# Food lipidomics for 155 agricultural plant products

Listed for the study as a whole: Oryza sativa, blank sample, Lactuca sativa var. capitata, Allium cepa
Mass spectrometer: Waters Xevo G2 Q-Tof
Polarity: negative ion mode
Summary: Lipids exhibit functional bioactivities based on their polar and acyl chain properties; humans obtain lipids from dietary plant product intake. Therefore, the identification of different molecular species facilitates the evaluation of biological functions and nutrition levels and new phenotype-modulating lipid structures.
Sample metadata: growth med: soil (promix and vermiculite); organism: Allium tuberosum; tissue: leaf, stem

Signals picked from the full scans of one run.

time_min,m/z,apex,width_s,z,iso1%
0.28,275.106,3.4e2,2,-,-
0.28,313.136,2.8e2,3,-,-
0.28,243.054,2.6e2,2,-,-
0.28,482.866,4.4e2,2,-,-
0.28,247.030,3.5e2,3,-,-
0.28,296.833,3.0e2,3,-,-
0.29,129.018,5.6e2,5,-,-
0.29,149.045,4.2e2,4,-,-
0.29,111.008,3.9e2,3,-,-
0.29,277.127,2.8e2,2,-,-
0.29,127.002,2.0e2,3,-,-
0.29,219.052,6.5e2,4,-,-
0.29,393.177,4.9e2,2,-,-
0.29,683.268,3.0e2,2,-,-
0.29,134.039,2.8e2,3,-,-
0.30,372.151,4.2e2,2,-,-
0.30,109.038,4.2e2,2,-,-
0.30,389.221,3.8e2,2,-,-
0.30,493.054,3.2e2,4,-,-
0.30,263.029,3.0e2,2,-,-
0.30,521.179,2.8e2,2,-,-
0.30,475.210,2.3e2,2,-,-
0.30,323.112,4.3e2,2,-,-
0.30,269.089,3.9e2,2,-,-
0.30,785.297,2.1e2,1,-,-
0.31,110.955,6.4e2,1,-,-
0.31,347.020,2.8e2,2,-,-
0.31,120.994,2.6e2,3,-,-
0.31,145.012,3.9e2,3,-,-
0.31,221.820,3.3e2,2,-,-
0.31,127.053,2.2e2,2,-,-
0.31,136.974,7.0e2,3,-,-
0.31,143.033,6.2e2,1,-,-
0.31,223.814,4.4e2,2,-,-
0.31,238.840,3.6e2,1,-,-
0.31,238.988,3.0e2,2,-,-
0.31,277.073,2.7e2,4,-,-
0.31,381.179,2.3e2,2,-,-
0.32,452.220,5.8e2,2,-,-
0.32,447.221,5.5e2,2,-,-
0.32,175.025,7.7e2,4,-,-
0.33,100.934,6.8e2,3,-,-
0.33,215.029,3.5e2,2,-,-
0.33,320.717,2.2e2,2,-,-
0.33,623.144,2.0e2,3,-,-
0.34,301.067,4.4e2,2,-,-
0.34,178.976,4.2e2,2,-,-
0.34,312.122,3.7e2,2,-,-
0.34,182.837,2.6e2,4,-,-
0.34,436.219,2.2e2,2,-,-
0.34,357.191,3.5e2,2,-,-
0.35,282.117,4.9e2,3,-,-
0.35,136.866,3.2e2,2,-,-
0.35,372.144,2.6e2,1,-,-
0.35,322.715,3.9e2,1,-,-
0.36,483.204,3.1e2,2,-,-
0.36,162.985,2.6e2,3,-,-
0.36,459.227,5.6e2,2,-,-
0.36,160.842,2.4e2,2,-,-
0.36,448.224,2.2e2,4,-,-
0.36,218.813,2.0e2,3,-,-
0.36,210.951,8.0e2,1,-,-
0.36,209.123,3.8e2,2,-,-
0.36,158.979,2.9e2,2,-,-
0.38,252.999,2.9e2,2,-,-
0.39,194.083,2.7e2,1,-,-
0.40,210.896,4.2e2,2,-,-
0.40,298.997,3.8e2,2,-,-
0.40,256.955,2.6e2,1,-,-
0.40,174.953,2.1e2,2,-,-
0.40,136.910,4.7e2,3,-,-
0.40,286.050,3.0e2,2,-,-
0.41,144.883,3.8e2,2,-,-
0.41,160.953,3.7e2,2,-,-
0.41,136.048,3.2e2,1,-,-
0.41,180.973,2.9e2,2,-,-
0.41,307.847,2.2e2,2,-,-
0.41,276.736,2.0e2,2,-,-
0.41,145.927,6.1e2,1,-,-
0.41,323.997,6.0e2,2,-,-
0.41,341.044,4.7e2,2,-,-
0.41,228.979,4.1e2,2,-,-
0.41,334.868,2.6e2,2,-,-
0.41,127.019,2.4e2,1,-,-
0.42,326.828,6.7e2,2,-,-
0.42,116.964,5.0e2,3,-,-
0.42,132.869,8.2e2,4,-,-
0.42,162.986,3.7e2,2,-,-
0.42,101.941,2.4e2,3,-,-
0.43,203.940,2.6e2,3,-,-
0.43,136.865,2.1e2,5,-,-
0.43,127.021,4.2e2,3,-,-
0.43,447.229,2.0e2,1,-,-
0.44,134.986,2.6e2,4,-,-
0.44,189.858,2.3e2,2,-,-
0.45,187.864,2.4e2,2,-,-
0.45,210.900,2.1e2,1,-,-
0.45,303.938,3.1e2,3,-,-
0.46,322.713,3.7e2,3,-,-
0.46,106.042,3.6e2,3,-,-
